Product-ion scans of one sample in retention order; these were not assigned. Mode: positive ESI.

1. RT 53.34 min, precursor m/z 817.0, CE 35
strong (>30%): 438.1 440.1
medium (5-30%): 242.1 344.0 346.1 439.2 441.0 442.0 457.5 534.0

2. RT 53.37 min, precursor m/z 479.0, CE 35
strong (>30%): 438.0
medium (5-30%): 439.0 455.6
weak (<5%): 455.0 456.7

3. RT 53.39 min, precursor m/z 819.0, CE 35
strong (>30%): 440.0 442.0
medium (5-30%): 346.1 348.1 438.1 441.0 443.0 444.0 533.9 536.0

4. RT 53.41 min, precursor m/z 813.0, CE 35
strong (>30%): 437.9 440.1
medium (5-30%): 242.0 344.0 438.9 533.9 617.1 737.1 738.1 789.5

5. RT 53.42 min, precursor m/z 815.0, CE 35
strong (>30%): 438.0 440.0
medium (5-30%): 343.9 346.0 439.0 441.0 441.9 455.7 457.3 534.0

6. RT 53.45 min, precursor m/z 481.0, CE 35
strong (>30%): 440.0
medium (5-30%): 438.0 439.3 441.0 457.7
weak (<5%): 455.7 456.9 458.7

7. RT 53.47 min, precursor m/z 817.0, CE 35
strong (>30%): 438.0 440.0 441.9
medium (5-30%): 343.9 346.1 348.0 439.0 441.0 534.0 536.1

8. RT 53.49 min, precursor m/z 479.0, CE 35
strong (>30%): 437.9
medium (5-30%): 438.9 455.7
weak (<5%): 455.0

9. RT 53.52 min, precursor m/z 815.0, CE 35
strong (>30%): 438.0 440.0
medium (5-30%): 242.2 344.0 346.1 439.0 440.9 455.5 532.0 533.9

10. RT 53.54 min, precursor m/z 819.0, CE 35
strong (>30%): 440.1 442.0
medium (5-30%): 346.1 348.1 438.1 441.1 443.0 444.0 533.9 536.0

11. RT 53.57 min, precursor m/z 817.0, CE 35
strong (>30%): 437.9 440.0 442.0
medium (5-30%): 242.2 343.9 346.0 439.1 441.0 532.0 533.9

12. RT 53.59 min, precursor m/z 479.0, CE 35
strong (>30%): 438.0
medium (5-30%): 438.9 455.6
weak (<5%): 455.0

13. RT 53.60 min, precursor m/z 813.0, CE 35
strong (>30%): 438.0 440.0 737.4
medium (5-30%): 344.0 346.0 439.0 531.9 681.0 789.0 802.7

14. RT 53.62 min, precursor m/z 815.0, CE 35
strong (>30%): 438.0 440.0
medium (5-30%): 242.2 344.0 346.1 439.0 441.0 455.7 532.0 534.0

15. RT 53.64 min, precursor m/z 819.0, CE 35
strong (>30%): 440.1 442.0
medium (5-30%): 346.1 348.1 438.0 441.3 443.0 444.0 533.9 535.9

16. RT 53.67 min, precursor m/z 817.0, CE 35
strong (>30%): 438.0 440.0 442.1
medium (5-30%): 242.1 344.0 346.1 348.0 439.2 441.1 534.1

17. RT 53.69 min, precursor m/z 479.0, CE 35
strong (>30%): 438.0
medium (5-30%): 439.0 455.5
weak (<5%): 456.6

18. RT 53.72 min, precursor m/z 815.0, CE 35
strong (>30%): 438.0 440.0
medium (5-30%): 242.1 344.0 346.1 439.2 441.1 442.0 531.9 534.0

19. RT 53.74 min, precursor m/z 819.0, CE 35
strong (>30%): 439.9 441.9
medium (5-30%): 346.0 348.0 438.1 441.1 443.0 444.1 533.9 536.0

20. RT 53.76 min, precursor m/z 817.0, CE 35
strong (>30%): 438.1 440.1
medium (5-30%): 242.2 344.1 346.1 439.1 441.0 442.0 457.5 534.0

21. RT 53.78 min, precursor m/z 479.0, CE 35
strong (>30%): 438.0
medium (5-30%): 438.9 455.6
weak (<5%): 455.0 456.6

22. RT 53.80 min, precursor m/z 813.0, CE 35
strong (>30%): 438.0 440.1
medium (5-30%): 308.2 344.1 346.1 439.1 532.1 533.6 737.2 794.0

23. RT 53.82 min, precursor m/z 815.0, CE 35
strong (>30%): 438.0 440.0
medium (5-30%): 242.1 344.0 346.1 439.0 441.0 531.9 533.9 617.0

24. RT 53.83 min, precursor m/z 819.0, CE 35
strong (>30%): 440.0 442.0
medium (5-30%): 346.1 348.0 438.1 441.0 443.0 444.0 534.0 536.0

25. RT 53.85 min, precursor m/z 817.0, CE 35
strong (>30%): 438.1 440.0
medium (5-30%): 242.2 344.0 346.1 439.3 441.0 442.0 532.0 534.0

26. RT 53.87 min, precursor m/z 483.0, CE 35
strong (>30%): 440.3 442.0
medium (5-30%): 441.1 457.6 459.5
weak (<5%): 443.0 456.8 458.6

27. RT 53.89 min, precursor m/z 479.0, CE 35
strong (>30%): 438.0
medium (5-30%): 439.0 455.6
weak (<5%): 454.8

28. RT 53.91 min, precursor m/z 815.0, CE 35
strong (>30%): 438.0 440.0
medium (5-30%): 242.1 344.0 346.0 439.0 441.1 442.0 531.9 534.0

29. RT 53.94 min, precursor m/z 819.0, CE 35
strong (>30%): 440.1 442.0
medium (5-30%): 346.1 348.1 438.0 441.2 443.0 444.1 533.9 535.9

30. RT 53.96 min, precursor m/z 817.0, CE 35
strong (>30%): 438.0 440.0 441.9
medium (5-30%): 242.1 344.0 346.0 348.0 439.2 441.0 534.0

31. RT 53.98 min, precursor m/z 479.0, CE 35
strong (>30%): 437.9
medium (5-30%): 439.0 455.5
weak (<5%): 456.5

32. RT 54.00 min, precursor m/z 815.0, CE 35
strong (>30%): 438.0 440.0
medium (5-30%): 242.1 344.0 346.0 439.2 441.0 532.0 534.0 617.1

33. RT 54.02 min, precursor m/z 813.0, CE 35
strong (>30%): 437.9 439.9
medium (5-30%): 242.0 344.0 439.0 532.0 534.1 736.7 737.5 788.9

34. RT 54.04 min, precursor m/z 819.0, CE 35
strong (>30%): 440.0 441.9
medium (5-30%): 345.9 348.0 438.1 439.3 441.0 443.0 444.0 536.0

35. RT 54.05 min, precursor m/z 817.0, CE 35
strong (>30%): 438.0 440.0
medium (5-30%): 242.2 344.0 346.1 439.2 441.0 442.0 532.0 534.0

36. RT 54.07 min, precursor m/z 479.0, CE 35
strong (>30%): 438.0
medium (5-30%): 439.1 455.5
weak (<5%): 456.5

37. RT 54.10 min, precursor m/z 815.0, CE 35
strong (>30%): 438.0 440.0
medium (5-30%): 242.1 344.0 346.0 439.1 441.0 442.0 531.9 534.0

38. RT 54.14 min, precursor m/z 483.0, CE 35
strong (>30%): 440.0 441.0 442.0
medium (5-30%): 443.0 457.6 459.6
weak (<5%): 456.9 458.7 460.7

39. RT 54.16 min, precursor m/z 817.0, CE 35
strong (>30%): 437.9 439.9 441.9
medium (5-30%): 343.9 346.0 348.0 439.0 441.0 532.0 533.9

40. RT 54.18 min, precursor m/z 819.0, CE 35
strong (>30%): 439.9 441.9
medium (5-30%): 242.1 345.9 348.1 438.0 441.0 444.0 533.9 535.2

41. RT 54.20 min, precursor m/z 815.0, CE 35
strong (>30%): 438.0 440.0
medium (5-30%): 242.0 344.0 346.0 439.0 441.1 442.1 532.0 534.0

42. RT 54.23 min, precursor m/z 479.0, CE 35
strong (>30%): 438.0
medium (5-30%): 439.0 455.6
weak (<5%): 454.9

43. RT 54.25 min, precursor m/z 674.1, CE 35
strong (>30%): 233.3 297.0 299.2 440.0
medium (5-30%): 234.2 295.1 298.0 438.0
weak (<5%): 314.7 439.0

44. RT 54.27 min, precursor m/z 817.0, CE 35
strong (>30%): 438.1 440.0
medium (5-30%): 242.2 344.1 346.1 439.1 441.0 441.9 532.0 534.0

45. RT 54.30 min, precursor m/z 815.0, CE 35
strong (>30%): 437.9 439.9
medium (5-30%): 242.1 344.1 346.1 438.9 441.2 442.1 532.0 533.9

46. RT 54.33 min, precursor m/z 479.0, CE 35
strong (>30%): 438.0
medium (5-30%): 438.9 455.6
weak (<5%): 454.9 456.6

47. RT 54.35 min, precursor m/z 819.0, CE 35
strong (>30%): 439.9 441.9
medium (5-30%): 346.1 348.1 438.1 441.1 443.0 443.9 534.0 536.0

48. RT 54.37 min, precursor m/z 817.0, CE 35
strong (>30%): 438.0 440.0 442.1
medium (5-30%): 242.0 343.9 346.0 439.0 441.0 457.5 533.9

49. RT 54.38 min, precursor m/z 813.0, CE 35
strong (>30%): 438.0 680.3 736.8 737.5 802.5
medium (5-30%): 344.0 439.0 681.2 722.9 788.6

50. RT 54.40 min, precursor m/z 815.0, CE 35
strong (>30%): 437.9 440.0
medium (5-30%): 242.1 344.0 346.0 439.2 441.0 442.0 531.9 534.0

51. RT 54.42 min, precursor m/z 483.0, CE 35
strong (>30%): 440.9 441.9
medium (5-30%): 440.0 443.0 459.5
weak (<5%): 457.6 458.5 460.5

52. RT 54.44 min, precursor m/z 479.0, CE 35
strong (>30%): 437.9
medium (5-30%): 439.0 455.6
weak (<5%): 454.7 456.5

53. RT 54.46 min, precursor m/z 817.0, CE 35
strong (>30%): 438.0 440.0
medium (5-30%): 242.1 344.0 346.0 439.2 441.1 442.0 534.0 619.1

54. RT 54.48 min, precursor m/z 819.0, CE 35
strong (>30%): 440.0 441.9
medium (5-30%): 346.1 348.0 438.0 441.0 442.9 443.9 534.0 536.0

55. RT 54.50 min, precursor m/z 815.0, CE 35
strong (>30%): 438.0 439.9
medium (5-30%): 242.1 344.0 346.0 439.0 441.0 531.9 533.9 617.0

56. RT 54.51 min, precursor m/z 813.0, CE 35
strong (>30%): 438.0 440.1 737.4
medium (5-30%): 343.9 439.1 531.9 680.9 736.7 789.0 802.8

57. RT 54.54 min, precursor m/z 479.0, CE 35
strong (>30%): 438.0
medium (5-30%): 439.0 455.5
weak (<5%): 454.7 456.7

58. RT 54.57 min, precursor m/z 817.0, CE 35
strong (>30%): 438.0 440.0 441.9
medium (5-30%): 242.1 344.0 346.0 348.1 439.0 440.9 534.0

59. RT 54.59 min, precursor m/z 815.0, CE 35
strong (>30%): 438.0 440.1
medium (5-30%): 242.2 344.0 346.0 439.1 441.1 442.0 532.0 534.0

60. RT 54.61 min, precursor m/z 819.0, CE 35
strong (>30%): 440.1 442.0
medium (5-30%): 346.1 348.1 438.1 441.1 443.0 444.0 533.9 536.0

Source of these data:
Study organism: Lotus japonicus
Mass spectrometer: LTQ-FT (Thermo Fisher Scientific)
Sample: ecotype: MG-20; tissue: leaf; organism: Lotus japonicus
Data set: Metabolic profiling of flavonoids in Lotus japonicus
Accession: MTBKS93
